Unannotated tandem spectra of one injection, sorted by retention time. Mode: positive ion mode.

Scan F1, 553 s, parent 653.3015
209.143 12 / 284.296 21 / 326.775 12 / 353.307 14 / 387.271 13 / 456.773 12 / 475.204 13 / 475.242 12 / 506.234 14 / 527.344 12 / 533.248 12 / 561.250 55 / 562.253 14 / 563.256 15 / 573.243 12 / 589.244 15 / 635.287 18 / 636.292 26 / 637.292 17 / 651.346 15 / 651.408 24 / 653.298 100

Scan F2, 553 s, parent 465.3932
161.097 6 / 182.128 7 / 212.776 8 / 226.143 6 / 293.899 8 / 350.237 6 / 353.303 7 / 385.241 7 / 385.319 7 / 389.322 7 / 404.382 6 / 421.320 6 / 424.327 6 / 427.309 6 / 427.357 9 / 427.400 6 / 445.364 10 / 462.350 7 / 463.244 6 / 463.310 8 / 463.373 8 / 465.391 100

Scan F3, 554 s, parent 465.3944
111.045 6 / 127.038 6 / 138.065 5 / 192.080 5 / 235.214 5 / 242.287 6 / 258.101 5 / 263.162 5 / 269.192 7 / 270.162 5 / 277.218 5 / 317.229 5 / 336.295 5 / 353.299 15 / 354.306 7 / 385.303 6 / 423.319 5 / 424.319 6 / 427.326 10 / 445.351 7 / 463.376 6 / 465.390 100

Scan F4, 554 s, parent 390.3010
145.098 12 / 159.085 6 / 163.144 7 / 177.142 8 / 194.099 7 / 206.108 5 / 244.881 5 / 251.134 6 / 263.126 6 / 267.173 8 / 273.213 7 / 275.306 7 / 317.289 6 / 343.147 6 / 343.302 7 / 357.165 6 / 373.195 6 / 375.293 6 / 390.298 100

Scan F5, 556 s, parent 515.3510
137.063 10 / 155.111 10 / 180.103 8 / 191.187 10 / 211.130 10 / 213.110 8 / 239.239 16 / 253.172 9 / 257.247 14 / 279.120 11 / 337.275 14 / 350.295 18 / 377.266 24 / 378.274 9 / 401.235 12 / 413.245 19 / 414.249 10 / 447.344 10 / 453.409 8 / 497.327 9 / 513.337 13 / 515.349 100

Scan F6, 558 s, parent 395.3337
143.086 16 / 147.116 15 / 155.088 17 / 171.116 14 / 183.116 21 / 185.131 40 / 197.132 14 / 199.152 15 / 211.148 33 / 217.157 14 / 225.161 20 / 245.189 16 / 253.196 20 / 265.197 14 / 311.239 20 / 333.178 14 / 353.286 14 / 377.319 64 / 378.324 15 / 379.306 14 / 393.305 16 / 395.331 100

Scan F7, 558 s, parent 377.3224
84.057 7 / 149.134 9 / 151.099 9 / 155.084 10 / 156.092 9 / 157.101 19 / 167.036 8 / 169.098 7 / 171.131 10 / 183.112 7 / 197.133 8 / 211.148 9 / 271.171 9 / 281.189 8 / 295.197 8 / 313.214 8 / 327.225 8 / 334.317 8 / 335.280 8 / 362.306 10 / 375.286 13 / 377.320 100

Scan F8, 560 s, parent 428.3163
107.088 16 / 123.118 10 / 133.098 16 / 149.097 9 / 149.131 9 / 151.148 10 / 153.087 9 / 159.117 10 / 161.127 10 / 175.111 17 / 191.112 11 / 191.182 9 / 199.108 14 / 200.129 9 / 226.955 19 / 261.183 10 / 303.173 9 / 353.237 9 / 393.307 13 / 411.320 18 / 425.304 11 / 428.312 100

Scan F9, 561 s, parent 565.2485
284.290 8 / 362.925 10 / 386.206 7 / 402.178 6 / 411.273 8 / 420.230 12 / 421.228 8 / 451.306 7 / 464.234 7 / 475.249 7 / 479.255 6 / 492.220 8 / 493.218 6 / 493.255 11 / 503.247 17 / 504.243 11 / 510.234 7 / 521.244 13 / 537.248 9 / 538.256 7 / 563.274 8 / 565.245 100

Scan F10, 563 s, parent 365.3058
139.055 6 / 142.078 6 / 157.100 11 / 158.965 6 / 169.104 6 / 172.189 6 / 193.099 6 / 194.104 10 / 195.119 7 / 220.034 6 / 226.945 7 / 241.163 6 / 248.111 6 / 250.168 6 / 316.183 6 / 322.271 7 / 324.236 6 / 329.298 7 / 346.188 6 / 363.249 6 / 363.302 26 / 365.301 100

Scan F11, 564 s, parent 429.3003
157.100 8 / 199.150 8 / 201.125 8 / 226.951 29 / 260.145 7 / 261.163 9 / 267.180 7 / 286.187 12 / 292.303 7 / 327.235 18 / 344.235 8 / 353.233 8 / 353.301 25 / 353.368 7 / 355.335 9 / 383.297 9 / 385.267 8 / 385.304 10 / 412.322 10 / 417.324 8 / 427.322 18 / 429.296 100

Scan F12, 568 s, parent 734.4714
96.101 8 / 195.116 7 / 226.950 6 / 246.127 6 / 353.302 6 / 390.295 10 / 407.312 18 / 463.380 6 / 464.312 8 / 494.575 7 / 522.588 6 / 635.389 6 / 666.415 6 / 684.436 27 / 685.427 8 / 687.438 8 / 716.454 100 / 717.454 40 / 718.462 13 / 731.455 14 / 732.487 11 / 734.465 40

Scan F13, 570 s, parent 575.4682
133.066 4 / 162.911 3 / 211.107 3 / 226.949 3 / 235.132 4 / 265.096 3 / 267.122 3 / 279.237 3 / 299.204 3 / 301.192 4 / 350.221 4 / 362.310 5 / 427.087 4 / 465.263 4 / 491.235 5 / 492.247 4 / 494.387 3 / 531.240 3 / 533.246 7 / 545.881 3 / 573.424 8 / 575.462 100

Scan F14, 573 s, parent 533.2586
147.121 6 / 158.102 5 / 270.306 5 / 325.104 5 / 345.244 5 / 432.193 6 / 432.234 8 / 445.197 5 / 446.243 7 / 459.250 5 / 460.252 7 / 462.237 5 / 487.209 5 / 500.204 5 / 504.215 7 / 505.263 14 / 506.244 7 / 515.253 6 / 516.252 8 / 530.385 9 / 531.439 8 / 533.254 100

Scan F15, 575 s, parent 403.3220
97.061 5 / 125.056 6 / 159.120 5 / 160.121 6 / 161.140 8 / 163.112 8 / 173.137 7 / 175.114 6 / 182.055 5 / 189.102 5 / 202.178 5 / 203.107 6 / 208.013 6 / 237.162 5 / 242.157 5 / 275.197 8 / 307.258 6 / 342.252 7 / 358.298 6 / 365.339 6 / 388.019 6 / 403.318 100

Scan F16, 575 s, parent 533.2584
105.072 8 / 235.067 8 / 274.072 7 / 329.139 8 / 339.199 8 / 394.218 6 / 420.225 8 / 421.216 6 / 431.229 7 / 445.342 6 / 448.239 10 / 458.351 6 / 461.271 12 / 463.228 6 / 488.228 7 / 497.734 7 / 505.210 18 / 505.259 19 / 514.253 8 / 530.372 7 / 530.410 14 / 533.255 100

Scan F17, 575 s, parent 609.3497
191.143 6 / 198.048 6 / 205.089 6 / 257.162 6 / 289.181 6 / 327.229 7 / 383.313 6 / 421.244 7 / 422.236 7 / 427.329 7 / 479.253 7 / 507.275 8 / 522.291 7 / 534.272 7 / 539.369 6 / 549.738 6 / 563.293 7 / 581.310 14 / 588.399 6 / 606.270 8 / 607.253 12 / 609.342 100

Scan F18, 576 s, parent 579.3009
313.194 2 / 436.219 3 / 446.218 4 / 460.226 9 / 461.232 6 / 462.245 5 / 463.202 5 / 474.237 4 / 478.254 2 / 523.312 6 / 533.254 6 / 534.125 2 / 534.253 5 / 551.278 4 / 561.287 17 / 562.290 9 / 563.282 2 / 564.309 3 / 576.452 4 / 577.279 3 / 577.388 4 / 579.295 100

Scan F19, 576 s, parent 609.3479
109.103 8 / 149.124 9 / 157.098 8 / 170.068 8 / 199.145 8 / 219.138 9 / 266.134 8 / 286.097 8 / 319.299 8 / 328.133 8 / 334.109 9 / 409.145 10 / 440.338 9 / 502.238 8 / 522.301 18 / 533.270 8 / 534.217 8 / 581.315 16 / 582.309 11 / 589.023 7 / 606.918 8 / 609.342 100

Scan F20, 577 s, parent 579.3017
253.090 2 / 460.222 3 / 461.233 4 / 463.221 2 / 474.241 2 / 477.254 2 / 492.270 2 / 493.267 1 / 523.303 2 / 533.250 4 / 534.262 2 / 551.261 2 / 551.305 1 / 561.286 12 / 562.288 5 / 563.292 2 / 575.406 1 / 576.466 3 / 576.868 1 / 577.105 1 / 577.383 2 / 579.297 100

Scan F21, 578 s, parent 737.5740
90.979 3 / 138.034 4 / 249.104 4 / 278.257 4 / 284.148 4 / 288.965 3 / 329.078 4 / 340.303 5 / 342.215 4 / 357.191 4 / 381.284 4 / 402.294 4 / 458.276 4 / 494.576 4 / 534.337 4 / 673.492 4 / 689.420 4 / 718.446 5 / 734.469 5 / 734.927 4 / 735.469 6 / 737.571 100

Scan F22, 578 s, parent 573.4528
163.040 8 / 164.112 7 / 231.181 9 / 241.158 9 / 273.184 8 / 288.120 8 / 300.231 10 / 304.179 8 / 329.241 10 / 331.190 10 / 337.190 8 / 363.182 10 / 440.305 8 / 489.387 8 / 509.206 19 / 510.200 11 / 515.230 9 / 536.414 9 / 570.388 8 / 571.269 13 / 571.348 11 / 573.450 100

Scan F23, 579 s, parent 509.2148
179.089 5 / 180.159 5 / 183.100 7 / 227.891 5 / 270.315 4 / 352.123 5 / 352.311 5 / 379.283 7 / 381.298 12 / 382.305 5 / 407.315 5 / 419.315 13 / 420.310 6 / 438.352 5 / 489.383 9 / 490.401 7 / 493.390 7 / 506.379 5 / 507.284 6 / 507.325 6 / 507.399 38 / 509.208 100

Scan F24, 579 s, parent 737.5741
119.086 9 / 157.105 8 / 179.142 7 / 207.104 8 / 232.141 8 / 263.129 7 / 298.279 9 / 329.164 8 / 359.221 9 / 371.348 8 / 407.238 7 / 450.350 7 / 466.513 8 / 495.561 10 / 517.363 10 / 668.324 9 / 693.868 8 / 717.444 8 / 733.491 8 / 734.472 19 / 735.467 9 / 737.567 100

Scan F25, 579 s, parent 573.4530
99.996 8 / 111.121 5 / 146.116 4 / 252.065 6 / 292.198 4 / 299.156 4 / 317.331 5 / 406.158 5 / 421.809 4 / 428.412 5 / 432.198 5 / 472.214 4 / 482.371 5 / 491.276 6 / 509.209 12 / 529.214 5 / 535.331 4 / 541.301 5 / 556.497 4 / 570.601 5 / 571.427 8 / 573.449 100

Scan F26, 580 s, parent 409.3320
106.073 4 / 107.086 5 / 141.072 4 / 155.066 4 / 161.137 4 / 171.120 5 / 175.150 7 / 204.084 4 / 216.160 4 / 218.175 4 / 267.174 6 / 269.185 5 / 271.164 5 / 277.195 4 / 281.219 5 / 284.231 4 / 304.144 4 / 361.219 4 / 368.316 5 / 388.807 5 / 407.307 10 / 409.329 100

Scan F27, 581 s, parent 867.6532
373.201 4 / 433.314 4 / 439.318 89 / 440.324 23 / 441.331 4 / 447.340 6 / 449.362 7 / 450.358 4 / 451.318 100 / 452.323 32 / 453.292 6 / 453.327 12 / 455.149 4 / 455.292 32 / 455.361 5 / 456.289 5 / 457.330 11 / 458.332 5 / 469.328 11 / 494.563 5 / 509.308 4 / 867.643 28

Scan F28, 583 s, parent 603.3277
165.167 6 / 269.174 9 / 284.151 6 / 306.178 6 / 311.219 6 / 335.258 12 / 353.268 6 / 381.297 33 / 393.125 7 / 409.279 7 / 419.158 9 / 421.292 42 / 422.294 10 / 431.169 6 / 475.209 7 / 501.217 17 / 503.217 12 / 503.399 6 / 505.384 7 / 523.396 8 / 601.403 17 / 603.324 100

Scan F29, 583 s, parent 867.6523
147.117 6 / 225.022 6 / 365.325 14 / 366.324 8 / 393.307 8 / 439.317 100 / 440.321 56 / 441.333 14 / 442.324 7 / 447.307 6 / 447.337 6 / 450.336 13 / 451.317 91 / 452.319 48 / 453.335 10 / 454.272 7 / 455.295 25 / 457.333 8 / 458.323 12 / 469.330 7 / 865.595 6 / 867.662 23

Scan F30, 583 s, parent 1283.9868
189.080 3 / 327.164 4 / 439.317 100 / 440.321 26 / 441.323 7 / 451.320 48 / 452.322 21 / 455.293 4 / 457.328 12 / 463.330 4 / 469.325 9 / 470.338 4 / 635.465 3 / 855.646 19 / 856.651 13 / 857.653 6 / 867.645 43 / 868.471 4 / 868.652 29 / 869.656 11 / 870.636 4 / 1281.804 4

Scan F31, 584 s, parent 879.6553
116.055 10 / 172.116 17 / 211.148 7 / 285.303 9 / 450.335 29 / 451.324 28 / 452.321 14 / 453.313 10 / 466.534 9 / 469.328 10 / 471.105 100 / 472.103 17 / 473.103 40 / 474.106 20 / 475.099 7 / 483.246 7 / 505.370 8 / 522.595 66 / 523.600 20 / 524.605 9 / 655.436 8 / 879.651 7

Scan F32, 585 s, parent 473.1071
116.054 17 / 128.140 9 / 138.997 7 / 143.091 7 / 171.949 7 / 172.041 6 / 172.117 37 / 174.114 6 / 229.164 9 / 286.031 12 / 288.028 6 / 344.111 6 / 345.330 9 / 363.714 7 / 399.345 7 / 429.370 7 / 431.814 6 / 442.793 9 / 450.664 6 / 471.107 100 / 471.331 13 / 473.101 91

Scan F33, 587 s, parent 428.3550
82.015 11 / 116.052 11 / 150.139 9 / 153.085 11 / 159.112 9 / 160.085 10 / 160.121 11 / 187.109 9 / 194.082 9 / 197.130 9 / 201.130 10 / 226.948 20 / 233.197 11 / 307.274 13 / 348.365 9 / 369.337 12 / 389.277 10 / 389.325 9 / 409.342 13 / 410.974 11 / 422.795 10 / 428.354 100

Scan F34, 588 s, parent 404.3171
145.103 1 / 146.107 1 / 157.103 1 / 173.133 1 / 175.110 2 / 187.148 1 / 189.124 1 / 199.144 1 / 218.161 1 / 222.159 1 / 229.158 1 / 244.177 1 / 355.331 1 / 365.319 1 / 366.330 1 / 367.331 1 / 383.330 4 / 384.333 4 / 385.339 1 / 401.341 17 / 402.344 13 / 404.313 100

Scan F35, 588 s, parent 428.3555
95.086 12 / 111.044 11 / 123.050 10 / 125.067 11 / 133.064 10 / 135.117 14 / 147.119 10 / 161.133 10 / 175.109 13 / 187.114 10 / 201.132 11 / 207.158 10 / 226.945 20 / 238.187 10 / 267.177 10 / 327.257 12 / 382.325 14 / 383.336 13 / 411.329 12 / 424.417 11 / 425.284 12 / 428.352 100

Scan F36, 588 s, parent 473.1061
116.051 11 / 172.114 46 / 174.114 8 / 229.158 8 / 270.025 10 / 271.207 7 / 274.927 8 / 371.754 7 / 404.312 20 / 405.312 16 / 407.309 10 / 421.290 8 / 428.321 13 / 435.320 22 / 436.332 7 / 438.313 8 / 447.304 7 / 453.332 20 / 471.104 100 / 471.200 7 / 471.341 16 / 473.102 48

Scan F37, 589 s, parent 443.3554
124.161 32 / 128.957 27 / 137.131 42 / 243.208 29 / 251.174 31 / 269.187 37 / 270.244 34 / 271.248 29 / 283.261 26 / 342.981 28 / 367.324 59 / 379.306 31 / 383.323 31 / 401.249 27 / 401.341 68 / 402.332 32 / 404.323 50 / 407.327 99 / 408.339 38 / 425.339 100 / 426.343 56 / 441.341 55

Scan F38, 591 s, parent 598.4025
195.098 9 / 217.112 13 / 236.164 10 / 247.166 8 / 259.135 9 / 271.116 9 / 291.158 8 / 293.192 9 / 345.747 10 / 428.412 10 / 463.479 9 / 522.596 13 / 524.308 9 / 551.302 13 / 562.429 9 / 587.408 11 / 587.907 9 / 595.290 37 / 595.360 13 / 595.924 11 / 596.292 19 / 598.395 100

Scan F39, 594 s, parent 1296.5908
158.962 5 / 540.201 3 / 600.269 3 / 622.229 3 / 627.260 4 / 637.300 9 / 638.294 3 / 638.327 3 / 642.806 3 / 644.255 3 / 648.825 3 / 655.513 3 / 659.284 100 / 659.387 4 / 660.288 42 / 660.427 2 / 661.286 12 / 662.299 2 / 662.494 2 / 663.460 3 / 691.287 2 / 1296.585 11

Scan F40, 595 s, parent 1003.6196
600.257 2 / 627.258 4 / 659.285 100 / 660.288 35 / 661.288 10 / 662.292 2

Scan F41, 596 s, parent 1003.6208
627.256 4 / 659.284 100 / 660.285 48 / 661.290 12 / 662.285 3

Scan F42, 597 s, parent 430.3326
111.121 2 / 119.086 2 / 139.991 2 / 145.102 3 / 147.080 2 / 158.966 4 / 159.075 3 / 160.088 2 / 161.102 2 / 163.114 2 / 163.141 2 / 181.130 2 / 183.123 2 / 187.110 2 / 226.953 4 / 252.190 3 / 331.295 2 / 373.787 2 / 411.362 3 / 427.359 14 / 428.357 7 / 430.331 100

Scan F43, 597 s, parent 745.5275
177.132 2 / 189.085 3 / 191.022 3 / 244.208 2 / 276.195 2 / 328.147 2 / 340.208 3 / 385.229 3 / 399.337 3 / 403.315 5 / 404.315 7 / 405.317 4 / 406.370 3 / 416.334 2 / 439.248 2 / 465.244 3 / 541.964 2 / 593.334 2 / 741.498 3 / 742.427 3 / 743.504 11 / 745.520 100

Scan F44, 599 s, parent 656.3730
226.949 1 / 641.306 1 / 653.299 1 / 653.431 1 / 656.368 100

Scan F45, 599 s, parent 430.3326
111.121 2 / 123.077 2 / 131.092 4 / 175.145 3 / 191.108 6 / 199.112 2 / 202.130 3 / 217.165 2 / 226.952 6 / 243.096 2 / 250.916 2 / 269.189 4 / 287.178 3 / 392.348 2 / 409.233 2 / 409.289 3 / 409.346 3 / 410.351 3 / 427.299 3 / 427.357 15 / 428.359 9 / 430.329 100

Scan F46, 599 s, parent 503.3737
98.105 5 / 147.076 5 / 201.056 9 / 227.093 7 / 284.936 6 / 293.067 5 / 293.817 6 / 367.320 6 / 375.288 8 / 376.287 7 / 390.324 5 / 421.328 100 / 422.332 52 / 423.341 7 / 459.322 5 / 462.353 5 / 465.324 6 / 485.424 5 / 488.057 5 / 501.254 21 / 501.355 12 / 503.372 30

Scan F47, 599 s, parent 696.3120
107.084 7 / 133.066 8 / 200.146 8 / 245.118 7 / 252.128 7 / 266.222 9 / 271.040 8 / 301.142 9 / 341.005 7 / 380.249 9 / 393.055 8 / 415.246 10 / 421.097 8 / 423.082 13 / 439.253 8 / 615.250 8 / 620.179 7 / 622.447 7 / 630.437 8 / 693.376 9 / 694.492 8 / 696.308 100

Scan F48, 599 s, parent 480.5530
149.141 8 / 154.131 8 / 180.087 15 / 182.152 9 / 187.000 9 / 210.186 12 / 211.201 11 / 245.080 8 / 254.145 9 / 256.308 9 / 367.316 19 / 400.248 8 / 404.352 9 / 413.342 10 / 439.316 23 / 444.105 8 / 446.364 8 / 463.382 10 / 464.384 8 / 477.395 11 / 478.392 19 / 480.551 100

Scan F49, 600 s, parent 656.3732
161.071 2 / 187.136 1 / 311.245 1 / 314.268 1 / 318.236 1 / 329.193 1 / 335.127 2 / 369.119 1 / 388.266 2 / 399.214 2 / 456.853 1 / 461.544 2 / 479.721 1 / 481.423 1 / 537.226 2 / 548.414 1 / 599.260 4 / 609.235 2 / 627.260 4 / 653.284 6 / 654.474 1 / 656.367 100

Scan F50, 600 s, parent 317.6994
61.910 4 / 135.120 6 / 140.052 5 / 141.058 6 / 145.040 5 / 167.070 5 / 178.068 9 / 193.085 5 / 194.098 7 / 202.062 5 / 234.141 5 / 248.144 5 / 259.138 5 / 268.163 9 / 269.163 5 / 275.164 5 / 291.097 5 / 300.169 7 / 305.109 5 / 310.234 5 / 315.219 6 / 317.696 100

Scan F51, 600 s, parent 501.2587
95.083 8 / 158.969 11 / 165.092 9 / 166.089 8 / 201.051 9 / 217.194 9 / 223.139 9 / 226.949 20 / 237.036 9 / 313.288 10 / 376.277 8 / 403.495 8 / 405.336 11 / 418.977 8 / 421.328 100 / 422.333 39 / 454.334 11 / 463.385 11 / 483.406 8 / 485.335 9 / 499.348 18 / 499.383 25

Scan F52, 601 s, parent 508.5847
169.085 6 / 187.150 7 / 189.164 5 / 199.147 6 / 231.102 5 / 261.119 5 / 270.314 6 / 270.715 5 / 301.076 6 / 329.193 5 / 329.229 5 / 397.223 8 / 439.131 6 / 467.322 6 / 467.352 9 / 486.831 5 / 489.804 5 / 502.340 5 / 505.344 10 / 506.348 15 / 506.559 9 / 508.580 100

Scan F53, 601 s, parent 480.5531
140.984 11 / 141.058 9 / 201.053 11 / 228.267 12 / 239.236 11 / 242.079 9 / 242.283 10 / 330.201 10 / 338.138 9 / 352.170 10 / 352.283 19 / 353.290 12 / 354.297 10 / 373.260 10 / 413.245 9 / 435.174 10 / 439.314 17 / 466.371 9 / 477.234 11 / 477.327 9 / 478.392 25 / 480.547 100

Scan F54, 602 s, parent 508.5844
125.141 4 / 186.086 4 / 228.044 4 / 255.168 5 / 306.900 4 / 329.234 6 / 346.743 4 / 427.140 4 / 442.151 4 / 451.343 4 / 465.341 8 / 465.379 4 / 466.685 4 / 467.318 4 / 468.323 6 / 469.324 4 / 491.347 4 / 500.165 4 / 505.420 5 / 506.353 4 / 506.424 12 / 508.582 100

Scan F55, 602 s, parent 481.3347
126.893 13 / 156.104 13 / 171.115 13 / 183.031 21 / 199.153 15 / 228.268 13 / 234.104 13 / 255.301 12 / 258.277 17 / 308.155 13 / 340.163 12 / 352.275 21 / 366.180 13 / 400.287 18 / 405.328 12 / 434.207 13 / 436.378 14 / 439.314 20 / 458.317 14 / 464.312 17 / 479.355 18 / 481.328 100

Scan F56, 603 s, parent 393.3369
125.132 3 / 175.115 3 / 175.153 3 / 211.152 5 / 213.163 4 / 215.141 3 / 225.162 3 / 243.168 4 / 253.191 4 / 257.187 3 / 271.202 5 / 307.231 3 / 309.103 3 / 311.232 6 / 312.249 3 / 347.247 3 / 375.308 3 / 377.317 6 / 378.330 4 / 379.331 6 / 391.335 8 / 393.333 100

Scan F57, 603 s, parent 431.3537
131.072 7 / 147.111 12 / 163.108 9 / 175.119 9 / 177.057 7 / 190.146 8 / 226.951 32 / 233.231 8 / 257.224 9 / 289.212 8 / 339.198 8 / 367.333 11 / 385.340 12 / 395.326 15 / 396.347 10 / 413.341 29 / 414.369 60 / 415.371 22 / 428.351 11 / 429.322 15 / 429.370 16 / 431.350 100

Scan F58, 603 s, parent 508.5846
145.085 6 / 184.037 7 / 223.153 6 / 234.034 7 / 285.188 7 / 285.302 7 / 314.741 8 / 317.146 7 / 325.157 9 / 347.084 8 / 373.217 8 / 387.121 7 / 408.379 8 / 453.337 7 / 465.334 11 / 466.356 10 / 469.365 7 / 475.814 6 / 479.306 7 / 481.287 7 / 506.363 11 / 508.581 100

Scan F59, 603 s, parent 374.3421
105.073 10 / 142.078 8 / 155.088 11 / 157.101 8 / 158.096 8 / 177.092 11 / 195.104 8 / 263.840 8 / 275.273 11 / 293.107 8 / 312.299 9 / 312.327 9 / 372.147 8 / 374.338 100

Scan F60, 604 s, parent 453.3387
144.041 68 / 159.112 78 / 175.142 54 / 187.117 69 / 188.044 54 / 197.113 57 / 201.997 62 / 211.139 58 / 213.113 82 / 240.157 57 / 252.873 77 / 253.197 55 / 263.145 55 / 301.186 69 / 329.254 78 / 336.317 100 / 359.364 65 / 374.339 92 / 401.335 66 / 402.185 58 / 438.710 63 / 451.314 85

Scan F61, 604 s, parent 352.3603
101.038 7 / 179.177 7 / 184.172 7 / 214.180 7 / 234.177 9 / 251.061 7 / 309.141 9 / 313.288 13 / 321.150 7 / 327.087 7 / 331.309 5 / 332.295 12 / 350.262 7 / 352.356 100

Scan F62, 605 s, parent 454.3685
125.136 3 / 133.085 2 / 133.104 3 / 135.041 2 / 142.078 3 / 153.127 3 / 165.133 3 / 187.027 2 / 198.185 2 / 221.131 2 / 232.081 3 / 242.237 2 / 248.090 3 / 249.154 2 / 310.312 3 / 336.321 4 / 336.349 3 / 346.266 2 / 414.341 2 / 451.327 2 / 452.487 9 / 454.366 100

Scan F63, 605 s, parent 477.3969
121.062 27 / 139.081 39 / 203.133 27 / 207.047 32 / 229.999 27 / 248.181 40 / 299.294 30 / 348.310 28 / 351.694 31 / 367.329 30 / 419.279 27 / 431.412 29 / 439.336 29 / 446.292 30 / 446.361 47 / 459.335 27 / 463.299 27 / 474.297 28 / 474.361 33 / 475.238 47 / 475.343 48 / 477.395 100

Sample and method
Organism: Cyanobacteria
Instrument: maXis
Preparation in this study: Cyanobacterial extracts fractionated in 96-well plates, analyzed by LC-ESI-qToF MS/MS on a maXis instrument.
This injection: method: LC-ESI-qToF MS/MS, maXis
Data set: Cyanobacteria
